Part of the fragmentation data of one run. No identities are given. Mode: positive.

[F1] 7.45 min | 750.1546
333.0636 | 3,
387.2100 | 4,
441.2827 | 3,
488.1854 | 4,
489.1909 | 3,
523.2293 | 3,
653.3145 | 6,
655.3086 | 5,
677.3303 | 4,
693.3448 | 17,
694.3589 | 10,
695.3510 | 7,
696.3477 | 6,
709.3772 | 100,
710.3810 | 54,
711.3777 | 54,
712.3753 | 14,
713.3746 | 4

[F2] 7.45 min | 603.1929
120.8346 | 23,
126.0955 | 20,
171.2217 | 16,
176.1396 | 16,
223.1401 | 47,
235.9930 | 18,
237.1410 | 16,
247.1377 | 17,
271.8007 | 19,
274.1432 | 23,
325.2059 | 31,
361.2049 | 24,
491.2829 | 25,
521.3820 | 25,
537.3919 | 100,
538.3999 | 48,
542.3553 | 20,
543.3630 | 34

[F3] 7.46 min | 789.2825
164.0837 | 48,
187.0762 | 71,
233.0747 | 86,
261.0726 | 81,
272.8386 | 52,
279.0840 | 100,
280.0959 | 48,
297.0953 | 60,
306.1188 | 51,
323.1835 | 57,
432.1945 | 53,
487.2711 | 51,
519.2764 | 52,
549.2402 | 55,
560.4401 | 55,
618.4218 | 56,
729.5129 | 76,
786.0526 | 48

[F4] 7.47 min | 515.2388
103.1336 | 5,
104.9991 | 21,
106.0073 | 4,
115.0209 | 42,
116.0200 | 4,
119.0197 | 4,
126.8702 | 4,
133.0304 | 13,
136.1444 | 5,
136.1815 | 5,
143.0159 | 100,
144.0178 | 8,
161.0264 | 10,
162.0228 | 4,
169.1992 | 4,
175.1112 | 5,
296.9677 | 4,
512.4558 | 4

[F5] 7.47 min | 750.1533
173.1302 | 3,
189.1676 | 3,
487.1804 | 4,
537.3903 | 3,
631.4397 | 4,
632.4316 | 3,
653.3166 | 6,
654.3271 | 3,
655.3118 | 4,
693.3486 | 16,
694.3544 | 10,
695.3466 | 10,
696.3542 | 5,
709.3798 | 100,
710.3849 | 41,
711.3795 | 43,
712.3796 | 14,
713.3713 | 6

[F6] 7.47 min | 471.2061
109.1034 | 65,
116.0545 | 56,
158.9694 | 76,
164.1579 | 67,
199.0017 | 63,
227.9996 | 100,
230.2440 | 49,
264.8504 | 43,
285.1317 | 40,
330.1741 | 46,
362.1933 | 67,
391.8362 | 35,
397.3633 | 40,
398.2089 | 57,
427.1989 | 62,
451.1885 | 43,
465.0586 | 35,
469.3692 | 52

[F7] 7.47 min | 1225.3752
240.9584 | 11,
242.9563 | 12,
243.9632 | 4,
371.1838 | 3,
409.1456 | 20,
410.1455 | 4,
411.1460 | 15,
412.1554 | 4,
414.1972 | 3,
577.3352 | 100,
578.3348 | 32,
579.3332 | 54,
580.3345 | 23,
581.3276 | 17,
709.3831 | 27,
710.3822 | 22,
711.3813 | 21,
712.3798 | 13

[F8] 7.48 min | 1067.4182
219.0493 | 13,
282.9145 | 13,
310.1580 | 11,
313.1692 | 11,
353.1409 | 12,
489.3389 | 12,
491.4104 | 12,
537.3959 | 31,
549.3361 | 20,
550.3486 | 12,
551.0570 | 14,
551.4099 | 27,
553.2548 | 15,
553.3689 | 100,
554.3726 | 40,
555.3730 | 14,
556.3669 | 17,
559.3765 | 12

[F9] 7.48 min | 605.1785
134.1223 | 18,
192.8811 | 13,
196.9770 | 13,
223.1838 | 19,
228.1348 | 14,
257.1274 | 13,
264.1480 | 17,
306.1219 | 13,
330.1626 | 14,
400.9792 | 14,
521.3792 | 26,
537.3927 | 100,
538.3965 | 39,
543.3752 | 23,
543.4165 | 16,
603.3643 | 14,
603.4059 | 30,
603.4470 | 18

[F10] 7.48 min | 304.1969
102.9154 | 32,
134.9384 | 33,
153.0137 | 38,
175.9181 | 26,
193.0912 | 39,
202.8640 | 33,
206.9695 | 13,
212.2361 | 100,
239.1008 | 19,
243.1059 | 25,
258.1145 | 34

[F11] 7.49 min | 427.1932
181.0871 | 89,
231.0055 | 72,
243.2857 | 76,
305.8718 | 100,
311.2558 | 87,
311.2927 | 59,
313.1548 | 59,
325.3340 | 87,
379.8535 | 63,
381.4184 | 82,
393.8595 | 22,
427.1985 | 70

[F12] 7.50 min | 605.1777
196.0979 | 8,
224.1555 | 8,
265.9656 | 12,
274.1399 | 12,
279.2055 | 8,
292.1578 | 11,
418.2044 | 11,
431.2435 | 11,
437.3323 | 9,
444.9823 | 11,
488.3131 | 9,
537.3911 | 100,
538.4093 | 32,
543.3735 | 14,
544.3824 | 12,
569.8892 | 12,
581.9829 | 10,
603.4060 | 17

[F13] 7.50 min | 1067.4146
306.9762 | 9,
354.1811 | 9,
398.8124 | 9,
434.2452 | 8,
441.3371 | 9,
445.1166 | 9,
493.2736 | 9,
537.3950 | 29,
538.3958 | 11,
550.3820 | 13,
551.3672 | 9,
551.4088 | 18,
552.4162 | 9,
553.3666 | 100,
554.3670 | 32,
555.3671 | 10,
709.3953 | 10,
749.0291 | 11

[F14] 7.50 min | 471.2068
116.0492 | 39,
123.9060 | 14,
172.1141 | 100,
190.9591 | 26,
206.8147 | 4,
231.0024 | 35,
231.8229 | 15,
244.0749 | 26,
265.9591 | 33,
266.0370 | 34,
273.0524 | 29,
300.1002 | 17,
319.0252 | 27,
343.2102 | 29,
469.3472 | 29

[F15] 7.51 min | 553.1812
108.0890 | 38,
189.1228 | 46,
195.0957 | 36,
215.1004 | 44,
216.1367 | 31,
281.1560 | 33,
290.2151 | 37,
296.3263 | 41,
298.3443 | 46,
299.3495 | 35,
314.1734 | 35,
315.1761 | 38,
550.6276 | 100,
550.6826 | 40,
551.3409 | 60,
551.4208 | 37,
551.6252 | 37,
551.6620 | 49

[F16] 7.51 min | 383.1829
146.1062 | 94,
153.0578 | 73,
156.9805 | 92,
159.0570 | 94,
181.0362 | 100,
213.0258 | 80,
213.1595 | 90,
223.1181 | 75,
235.1225 | 49,
254.9138 | 61,
257.1526 | 55,
284.2917 | 71,
286.1943 | 43,
303.2978 | 65,
315.2715 | 69,
325.3340 | 45,
380.2414 | 67,
381.2278 | 61

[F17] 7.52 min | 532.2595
104.9962 | 26,
115.0177 | 34,
123.1163 | 23,
143.0143 | 100,
143.0181 | 70,
144.0116 | 24,
161.0290 | 46,
259.1576 | 20,
421.2012 | 23,
447.3700 | 27,
472.3443 | 22,
478.6764 | 23,
496.3371 | 27,
501.7480 | 27,
529.1009 | 25,
529.3757 | 98,
529.5726 | 24,
530.3693 | 100

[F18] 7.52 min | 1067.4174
299.9312 | 15,
313.1618 | 15,
358.8748 | 17,
364.1386 | 15,
405.2131 | 15,
417.0695 | 14,
440.8479 | 23,
531.2777 | 15,
537.3887 | 54,
538.3972 | 23,
548.8579 | 16,
551.3414 | 19,
551.4082 | 30,
552.4147 | 35,
553.3684 | 90,
554.3744 | 100,
555.3655 | 45,
555.6680 | 14

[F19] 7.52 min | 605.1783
143.0121 | 12,
197.2198 | 14,
223.1478 | 23,
266.1440 | 13,
381.2939 | 12,
382.2778 | 12,
409.2858 | 12,
450.8371 | 13,
521.3936 | 35,
527.9570 | 18,
537.3955 | 100,
538.3878 | 28,
539.3835 | 20,
539.4286 | 13,
545.3757 | 13,
573.8871 | 13,
603.4029 | 16,
603.4474 | 14

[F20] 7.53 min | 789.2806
173.0608 | 38,
179.0759 | 49,
203.7832 | 44,
205.1008 | 46,
223.0952 | 39,
233.0771 | 68,
279.0845 | 91,
289.1447 | 37,
297.0934 | 100,
353.1465 | 66,
391.2883 | 39,
505.2811 | 45,
617.3815 | 57,
677.3992 | 42,
729.5270 | 61,
729.5960 | 38,
786.0359 | 39,
786.5847 | 47

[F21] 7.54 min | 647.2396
137.0093 | 23,
147.1193 | 78,
161.1372 | 19,
174.0723 | 18,
189.0634 | 17,
235.0488 | 89,
236.0493 | 34,
283.0917 | 22,
291.1163 | 100,
292.1122 | 35,
347.1745 | 45,
348.1812 | 36,
441.2940 | 39,
442.3060 | 27,
479.2820 | 22,
537.3907 | 24,
538.3954 | 17,
591.4182 | 17

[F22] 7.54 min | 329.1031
104.9321 | 28,
110.9278 | 28,
120.9266 | 28,
136.9373 | 32,
141.0033 | 28,
159.0295 | 26,
160.9074 | 28,
162.9350 | 100,
164.9375 | 57,
165.9399 | 31,
180.9470 | 45,
182.9469 | 27,
190.9756 | 26,
198.9595 | 28,
222.9933 | 33,
261.1384 | 29,
267.1159 | 37,
278.1573 | 32

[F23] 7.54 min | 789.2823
107.0219 | 46,
136.0166 | 47,
155.8032 | 75,
187.0736 | 45,
205.0837 | 64,
207.1068 | 48,
227.1767 | 51,
233.0786 | 54,
251.0886 | 100,
261.0700 | 54,
262.0752 | 56,
280.0837 | 63,
297.0970 | 51,
505.2791 | 81,
537.3860 | 68,
617.3888 | 58,
709.3731 | 60,
729.5040 | 59

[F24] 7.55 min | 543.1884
120.9966 | 27,
146.9455 | 29,
156.9556 | 26,
162.9335 | 38,
182.9453 | 23,
191.9836 | 24,
192.0278 | 32,
204.9687 | 25,
216.9840 | 35,
234.1591 | 28,
234.9896 | 23,
241.1206 | 31,
275.0656 | 25,
307.0809 | 27,
322.1183 | 28,
509.1511 | 26,
540.2890 | 26,
540.3962 | 100

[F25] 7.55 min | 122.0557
106.0658 | 100,
107.0725 | 49,
120.0789 | 50

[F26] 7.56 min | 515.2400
105.0024 | 23,
115.0210 | 40,
115.8720 | 2,
116.0249 | 3,
116.9413 | 2,
117.0191 | 3,
118.0243 | 2,
119.0174 | 7,
133.0313 | 11,
141.0030 | 2,
142.9718 | 3,
143.0151 | 100,
144.0215 | 6,
145.0116 | 11,
161.0286 | 13,
179.0344 | 2,
198.1821 | 2,
217.1821 | 2

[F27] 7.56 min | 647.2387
147.1158 | 88,
161.1342 | 27,
189.1563 | 17,
235.0526 | 35,
236.0562 | 20,
291.1113 | 44,
292.1135 | 20,
347.1742 | 100,
348.1782 | 24,
361.8589 | 17,
403.2345 | 22,
441.2884 | 48,
442.2925 | 52,
537.4162 | 21,
538.3931 | 26,
591.1676 | 18,
591.4076 | 22,
644.4611 | 22

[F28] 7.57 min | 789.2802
151.0989 | 59,
205.0825 | 63,
233.0770 | 72,
261.0716 | 61,
279.0844 | 72,
280.0815 | 98,
297.0985 | 54,
349.1790 | 46,
353.1570 | 100,
357.3488 | 46,
505.2750 | 51,
677.4333 | 49,
709.3760 | 50,
730.5215 | 48,
731.5637 | 60,
786.0569 | 70,
786.5763 | 53,
787.7150 | 47

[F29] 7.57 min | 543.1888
114.0177 | 31,
134.9437 | 31,
162.9376 | 35,
164.9319 | 31,
181.9502 | 31,
182.9347 | 65,
182.9826 | 36,
190.9457 | 34,
211.0229 | 34,
231.0080 | 34,
236.9445 | 33,
240.9563 | 36,
252.9691 | 39,
329.1108 | 36,
331.1025 | 60,
404.1514 | 31,
539.3953 | 51,
540.3965 | 100

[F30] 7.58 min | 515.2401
95.0399 | 2,
102.0508 | 2,
105.0007 | 21,
115.0217 | 31,
117.0159 | 3,
119.0146 | 2,
132.9765 | 2,
133.0292 | 8,
134.1058 | 2,
135.0085 | 2,
135.0316 | 4,
143.0161 | 100,
144.0171 | 8,
145.0109 | 8,
145.0353 | 2,
161.0286 | 14,
331.2947 | 2,
472.7374 | 3

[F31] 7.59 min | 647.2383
119.0819 | 25,
137.0083 | 24,
147.1158 | 66,
189.1617 | 52,
235.0509 | 47,
236.0485 | 24,
291.1131 | 75,
292.1175 | 21,
329.1588 | 22,
347.1739 | 100,
348.1801 | 49,
385.2284 | 30,
441.2879 | 83,
442.2946 | 42,
472.2553 | 20,
644.4193 | 45,
645.4030 | 19,
645.4493 | 24

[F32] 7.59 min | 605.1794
123.9168 | 15,
130.1594 | 14,
139.1164 | 14,
173.1096 | 13,
176.1051 | 13,
179.1156 | 13,
211.2573 | 14,
254.9548 | 14,
301.9368 | 14,
452.9266 | 13,
468.0926 | 15,
475.3331 | 16,
497.6724 | 16,
537.3948 | 100,
538.3964 | 32,
539.3981 | 24,
559.2480 | 15,
603.4256 | 22

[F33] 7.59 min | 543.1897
136.9418 | 33,
146.0651 | 41,
162.9281 | 36,
180.9469 | 46,
186.9481 | 35,
213.0808 | 39,
216.9799 | 36,
218.9781 | 35,
220.9825 | 34,
230.9930 | 34,
239.1094 | 41,
261.0364 | 46,
330.0926 | 34,
331.1191 | 61,
404.1556 | 34,
539.3756 | 50,
540.4046 | 100,
541.3945 | 63

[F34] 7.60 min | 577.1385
157.1324 | 37,
170.9367 | 34,
186.9481 | 31,
189.0658 | 28,
224.9440 | 34,
240.9598 | 100,
242.9599 | 79,
252.0868 | 41,
267.8348 | 38,
371.2328 | 41,
372.1729 | 30,
409.1488 | 52,
410.1451 | 44,
446.2000 | 33,
465.2592 | 30,
574.4157 | 31,
575.3292 | 29,
575.4114 | 30

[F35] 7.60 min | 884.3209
95.0477 | 56,
133.0660 | 57,
145.0710 | 60,
155.0534 | 60,
198.7739 | 76,
219.0841 | 64,
254.8753 | 74,
300.1859 | 61,
302.1766 | 86,
310.1403 | 64,
371.1637 | 71,
537.3883 | 86,
538.3923 | 86,
629.4678 | 64,
712.4792 | 100,
717.4907 | 63,
824.5946 | 64,
825.5820 | 90

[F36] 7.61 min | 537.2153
137.0549 | 26,
143.0214 | 29,
149.0586 | 48,
167.0715 | 51,
175.1114 | 24,
193.0262 | 26,
193.0479 | 35,
202.1230 | 33,
204.1259 | 39,
204.1496 | 23,
213.0730 | 40,
237.1315 | 31,
286.1064 | 27,
296.1443 | 27,
369.2045 | 100,
370.2144 | 26,
425.2204 | 40,
535.3088 | 26

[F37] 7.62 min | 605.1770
157.0301 | 16,
225.0663 | 18,
226.1874 | 17,
227.1193 | 13,
236.9630 | 14,
239.0909 | 16,
260.0969 | 14,
328.0063 | 16,
348.7441 | 19,
369.0195 | 17,
469.2473 | 13,
521.3679 | 14,
537.3916 | 100,
538.3901 | 44,
538.4991 | 16,
539.4010 | 39,
540.3865 | 13,
603.4388 | 14

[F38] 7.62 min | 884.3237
139.1304 | 33,
143.0143 | 51,
252.8806 | 38,
328.1252 | 33,
349.3539 | 35,
371.1679 | 48,
374.2934 | 52,
383.8549 | 39,
404.3436 | 37,
449.2025 | 33,
489.2419 | 41,
537.4175 | 42,
600.3438 | 100,
685.4639 | 32,
712.4768 | 57,
772.4708 | 44,
821.0802 | 34,
881.6016 | 52

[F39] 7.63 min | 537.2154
143.0191 | 17,
145.0107 | 19,
167.0681 | 24,
208.1281 | 17,
296.1471 | 13,
304.7265 | 13,
310.9984 | 13,
349.0519 | 14,
365.1915 | 13,
369.2072 | 100,
370.2086 | 16,
415.4843 | 15,
439.0096 | 14,
442.4316 | 14,
477.3147 | 27,
490.8170 | 13,
507.3344 | 13,
513.8420 | 13

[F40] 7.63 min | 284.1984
97.0958 | 70,
102.0902 | 73,
116.1054 | 53,
142.1323 | 100,
144.1396 | 72,
156.8927 | 69,
156.9101 | 30,
170.1862 | 61,
172.1704 | 75,
185.9150 | 50,
192.8743 | 66,
204.8437 | 69,
214.2149 | 50,
228.2360 | 47,
239.1489 | 69,
242.0973 | 70,
242.2552 | 72,
282.1170 | 42

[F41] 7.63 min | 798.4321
107.9232 | 7,
115.0203 | 10,
143.0145 | 100,
144.0170 | 14,
161.0263 | 14,
179.0353 | 9,
180.9483 | 9,
284.2946 | 21,
285.2997 | 9,
329.2046 | 10,
405.1537 | 7,
509.1517 | 7,
540.3609 | 7,
543.3704 | 16,
543.8628 | 11,
647.4293 | 7,
749.3565 | 7,
775.3561 | 7

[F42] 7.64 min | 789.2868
105.0006 | 88,
120.9787 | 29,
127.1522 | 25,
167.0658 | 28,
177.0897 | 25,
178.0885 | 25,
215.0672 | 79,
233.0784 | 80,
234.0882 | 37,
251.0922 | 42,
273.1764 | 29,
279.0823 | 100,
361.2361 | 28,
674.4548 | 27,
677.4125 | 50,
729.5297 | 31,
787.5773 | 28,
787.6269 | 26

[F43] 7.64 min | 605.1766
162.9354 | 13,
260.1381 | 13,
263.8913 | 13,
279.2294 | 16,
282.2641 | 13,
325.2036 | 14,
369.1985 | 13,
438.3260 | 13,
493.9969 | 13,
522.2178 | 13,
536.4770 | 12,
537.3923 | 100,
538.3979 | 54,
538.4565 | 16,
539.3899 | 17,
540.3979 | 14,
603.4030 | 24,
603.4170 | 13

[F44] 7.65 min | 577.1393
115.0271 | 28,
136.0300 | 37,
150.0070 | 31,
168.9413 | 78,
198.9503 | 29,
205.0839 | 62,
224.9375 | 27,
235.1400 | 39,
240.9545 | 100,
251.0893 | 79,
252.0862 | 28,
382.7163 | 30,
409.1408 | 41,
420.7587 | 30,
574.3428 | 38,
574.4583 | 27,
574.9393 | 40,
575.3481 | 56

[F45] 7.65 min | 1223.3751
240.9558 | 14,
242.9552 | 5,
409.1429 | 23,
410.1440 | 9,
411.1425 | 5,
412.1469 | 4,
537.3945 | 4,
538.3999 | 3,
577.3301 | 100,
578.3344 | 35,
579.3317 | 64,
580.3322 | 17,
581.3314 | 5,
705.5131 | 4,
709.3779 | 23,
710.3804 | 12,
711.3803 | 15,
712.3751 | 7

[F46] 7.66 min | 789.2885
120.9809 | 31,
205.0873 | 57,
207.1003 | 34,
215.0687 | 29,
233.0815 | 62,
234.0811 | 45,
235.0577 | 27,
279.0865 | 100,
280.0839 | 35,
292.1807 | 29,
297.0986 | 72,
319.1592 | 27,
361.2416 | 39,
459.2590 | 32,
534.8650 | 28,
709.3909 | 35,
729.5623 | 30,
787.5928 | 42

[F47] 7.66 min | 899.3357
172.1104 | 7,
177.1602 | 7,
237.2169 | 9,
290.1091 | 7,
351.0891 | 6,
369.2029 | 6,
385.2184 | 10,
387.1681 | 6,
388.2419 | 7,
477.7957 | 7,
537.3936 | 100,
538.3953 | 34,
539.3829 | 20,
540.3889 | 12,
696.6592 | 7,
842.5410 | 6,
871.6036 | 7,
896.6419 | 8

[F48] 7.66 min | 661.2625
144.1397 | 62,
159.0164 | 67,
162.9405 | 67,
202.1579 | 100,
203.9276 | 88,
257.1071 | 63,
284.0963 | 73,
323.4009 | 67,
334.1112 | 68,
377.0761 | 65,
437.2850 | 85,
439.1845 | 70,
439.2149 | 78,
537.3996 | 80,
600.4210 | 100,
601.4379 | 72,
608.3889 | 72,
659.4769 | 77

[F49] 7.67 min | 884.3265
152.0617 | 62,
191.0713 | 69,
236.9748 | 55,
273.1633 | 55,
302.1757 | 55,
330.1539 | 61,
367.2394 | 56,
371.1605 | 56,
374.1472 | 87,
400.2518 | 60,
537.4010 | 77,
600.3727 | 75,
712.4468 | 75,
712.4911 | 69,
772.4838 | 100,
824.5989 | 93,
825.6011 | 86,
881.6017 | 68

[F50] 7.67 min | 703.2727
160.1327 | 28,
205.0903 | 27,
215.1394 | 24,
279.0932 | 24,
279.2029 | 23,
373.1712 | 24,
430.0608 | 23,
479.2689 | 26,
480.2650 | 29,
489.2355 | 24,
592.3857 | 31,
642.3652 | 25,
644.4630 | 32,
648.3618 | 29,
699.4786 | 47,
699.9734 | 65,
700.4702 | 100,
701.4426 | 24

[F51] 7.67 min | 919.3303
177.0940 | 59,
263.0869 | 71,
300.1540 | 52,
321.9493 | 68,
341.9271 | 48,
363.1873 | 48,
405.3641 | 60,
415.1154 | 51,
419.2202 | 58,
461.2445 | 55,
502.8170 | 49,
511.2288 | 100,
537.3945 | 67,
563.9731 | 52,
575.4073 | 58,
614.3434 | 59,
621.3734 | 49,
917.6258 | 60

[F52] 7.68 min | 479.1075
138.0058 | 83,
145.0973 | 77,
166.0883 | 81,
175.0396 | 85,
275.1014 | 46,
289.1747 | 83,
304.2201 | 73,
336.6924 | 10,
343.3239 | 29,
351.9777 | 62,
367.2094 | 81,
441.2234 | 100,
446.2797 | 44,
473.4082 | 52,
477.4224 | 40,
477.5833 | 79

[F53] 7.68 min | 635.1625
147.0988 | 14,
177.0873 | 21,
187.0722 | 18,
189.1027 | 16,
205.0827 | 39,
210.0768 | 16,
212.1038 | 24,
223.0989 | 29,
233.0762 | 27,
251.0882 | 100,
325.1637 | 27,
463.2332 | 21,
523.2609 | 18,
538.3929 | 15,
575.3546 | 17,
576.3605 | 33,
576.3896 | 26,
633.4492 | 36

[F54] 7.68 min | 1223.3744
240.9574 | 20,
242.9100 | 4,
242.9585 | 8,
409.1441 | 22,
410.1466 | 6,
411.1425 | 16,
537.3919 | 6,
538.4041 | 5,
577.3320 | 100,
578.3365 | 43,
579.3318 | 60,
580.3348 | 24,
581.3272 | 9,
704.5231 | 3,
709.3796 | 36,
710.3878 | 15,
711.3764 | 18,
712.3691 | 9

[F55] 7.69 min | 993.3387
175.1107 | 10,
229.0854 | 9,
270.0117 | 8,
277.9145 | 8,
335.1202 | 9,
363.1647 | 16,
364.8220 | 9,
419.2300 | 8,
479.2676 | 65,
480.2734 | 34,
481.2700 | 12,
537.3940 | 100,
537.4629 | 8,
538.3925 | 37,
539.4100 | 18,
558.3727 | 8,
791.5239 | 8,
819.0168 | 9

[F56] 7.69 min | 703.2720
130.0981 | 28,
187.0787 | 35,
206.0965 | 29,
237.1100 | 31,
251.0892 | 32,
292.1573 | 25,
367.1255 | 36,
368.1483 | 35,
377.1733 | 26,
479.2459 | 27,
537.4000 | 28,
550.4669 | 31,
591.3810 | 36,
644.4158 | 28,
699.9674 | 100,
700.2634 | 27,
700.6427 | 29,
700.9744 | 48

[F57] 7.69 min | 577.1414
143.0183 | 31,
154.1948 | 25,
155.0734 | 26,
187.8472 | 27,
188.9481 | 34,
240.9552 | 100,
242.9584 | 51,
243.9625 | 25,
268.7149 | 26,
304.0812 | 30,
351.1033 | 31,
403.1958 | 37,
409.1438 | 53,
411.1398 | 53,
515.3555 | 27,
574.4413 | 36,
575.3557 | 42,
575.4157 | 41

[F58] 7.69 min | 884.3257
150.1097 | 56,
219.1489 | 50,
255.1549 | 50,
300.1566 | 51,
302.1773 | 81,
330.1761 | 67,
346.1657 | 47,
367.2438 | 72,
371.1595 | 100,
374.1541 | 50,
488.2303 | 60,
537.3915 | 71,
600.3573 | 94,
601.3437 | 58,
655.4568 | 47,
712.4625 | 54,
824.6054 | 67,
881.6121 | 60

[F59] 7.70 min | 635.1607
159.0798 | 32,
161.0870 | 25,
187.0753 | 39,
188.0807 | 30,
205.0849 | 68,
211.0954 | 67,
233.0825 | 61,
251.0914 | 100,
261.1497 | 25,
269.1012 | 67,
307.1506 | 30,
325.1740 | 33,
537.3926 | 44,
575.3539 | 64,
576.3647 | 42,
632.4144 | 33,
633.4371 | 43,
633.4965 | 29

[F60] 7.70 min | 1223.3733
240.9577 | 11,
242.9522 | 9,
409.1438 | 22,
410.1547 | 10,
411.1413 | 8,
412.1411 | 3,
537.3925 | 10,
577.3334 | 100,
578.3345 | 30,
579.3290 | 47,
580.3321 | 16,
581.3262 | 6,
704.5226 | 4,
705.5055 | 4,
709.3831 | 18,
710.3816 | 10,
711.3787 | 18,
712.3671 | 5

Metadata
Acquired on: maXis
Study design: A library of natural product phytochemical standards was analysed by LC-MS/MS to build spectral library entries. Each well holds a pooled mixture of compounds from one library plate row, with no biological comparison.
Preparation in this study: Compounds diluted from 10 mM DMSO stock into methanol to 10 µM; Kinetex C18 column, 7 min water-acetonitrile gradient with 0.1% formic acid, Bruker maXis qTOF, positive ESI, data-dependent MS/MS.
Sample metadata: method: Bruker maXis qTOF, C18, positive ESI, data-dependent MS/MS; extract: methanol; run type: standard; material: 8,8-Dimethyl-10H-pyrano[2,3-f]chromen-2,9-dione
Dataset: Pretwick Phytochemical Library (NIH)
Repository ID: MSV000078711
